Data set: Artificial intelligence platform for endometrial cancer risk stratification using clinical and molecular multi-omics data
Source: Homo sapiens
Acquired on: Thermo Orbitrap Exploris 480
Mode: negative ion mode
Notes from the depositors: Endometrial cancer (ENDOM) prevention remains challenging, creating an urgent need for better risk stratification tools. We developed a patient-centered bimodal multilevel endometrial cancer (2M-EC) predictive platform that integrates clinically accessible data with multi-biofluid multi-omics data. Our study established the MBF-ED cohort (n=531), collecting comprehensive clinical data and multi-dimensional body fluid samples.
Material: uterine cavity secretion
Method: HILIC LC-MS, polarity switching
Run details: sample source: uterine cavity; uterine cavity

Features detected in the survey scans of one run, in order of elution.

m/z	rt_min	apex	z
75.009	0.15	1.7e6	-
80.917	0.19	1.8e6	-
101.061	0.19	8.6e5	-
102.020	0.24	8.7e5	-
101.061	0.25	8.6e5	-
112.999	0.26	6.0e5	-
118.927	0.27	8.4e5	-
114.934	0.28	1.5e6	-
132.923	0.29	8.0e5	-
72.009	0.29	6.0e5	-
75.009	0.31	1.6e6	-
87.009	0.34	8.4e5	-
86.025	0.34	5.4e5	-
194.047	0.35	5.0e6	-
155.036	0.35	4.8e6	-
110.000	0.35	3.6e6	-
664.065	0.35	3.3e6	-
206.047	0.35	2.7e6	-
169.015	0.35	2.7e6	-
195.031	0.35	1.9e6	-
252.002	0.35	1.9e6	-
182.047	0.35	1.4e6	-
180.032	0.35	1.4e6	-
168.031	0.35	1.0e6	-
85.004	0.35	1.0e6	-
358.818	0.36	5.3e6	-
117.021	0.36	4.0e6	-
222.938	0.36	3.9e6	-
221.085	0.36	3.4e6	-
131.036	0.36	2.9e6	-
158.036	0.36	2.5e6	-
119.025	0.37	3.9e6	-
96.960	0.37	2.0e6	-
230.008	0.40	2.8e6	-
272.841	0.41	4.7e6	-
589.753	0.41	2.7e6	-
252.074	0.42	5.5e6	-
203.087	0.42	2.5e6	-
441.253	0.43	5.5e6	-
427.216	0.43	5.0e6	-
213.964	0.43	4.9e6	-
264.934	0.46	1.8e6	-
372.258	0.47	2.9e6	-
411.184	0.48	5.0e6	-
203.032	0.48	4.9e6	-
333.007	0.48	2.2e6	-
207.103	0.50	4.6e6	-
304.195	0.50	3.5e6	-
266.519	0.50	3.3e6	-
107.025	0.50	3.2e6	-
259.010	0.50	2.1e6	-
82.954	0.50	1.9e6	-
303.200	0.50	1.7e6	-
146.908	0.51	5.4e6	-
163.113	0.51	4.7e6	-
96.960	0.51	4.2e6	-
85.004	0.51	3.3e6	-
291.200	0.51	2.6e6	-
247.810	0.51	2.4e6	-
190.885	0.51	2.4e6	-
221.155	0.51	2.0e6	-
524.167	0.52	5.2e6	-
240.083	0.52	5.0e6	-
211.113	0.52	5.0e6	-
223.028	0.52	5.0e6	-
199.007	0.52	4.5e6	-
380.689	0.52	4.3e6	-
91.030	0.52	4.1e6	-
174.890	0.52	3.3e6	-
89.024	0.52	3.1e6	-
397.227	0.52	2.3e6	-
381.210	0.52	2.1e6	-
443.211	0.52	2.0e6	-
235.171	0.52	1.9e6	-
148.907	0.52	1.9e6	-
207.012	0.53	4.5e6	-
474.362	0.53	2.8e6	-
265.130	0.53	2.8e6	-
254.043	0.53	1.4e6	-
225.080	0.53	1.3e6	-
169.041	0.54	4.9e6	-
446.331	0.54	3.6e6	-
434.237	0.54	3.6e6	-
227.857	0.54	2.2e6	-
116.025	0.54	2.1e6	-
260.870	0.54	2.0e6	-
228.829	0.54	8.6e5	-
146.966	0.55	3.5e6	-
249.007	0.55	3.0e6	-
161.914	0.55	2.5e6	-
376.115	0.55	2.3e6	-
224.836	0.55	2.0e6	-
261.128	0.55	1.8e6	-
416.284	0.55	1.3e6	-
118.041	0.55	1.2e6	-
130.041	0.55	1.1e6	-
269.212	0.56	4.7e6	-
227.830	0.56	3.5e6	-
429.195	0.56	1.9e6	-
170.028	0.56	1.6e6	-
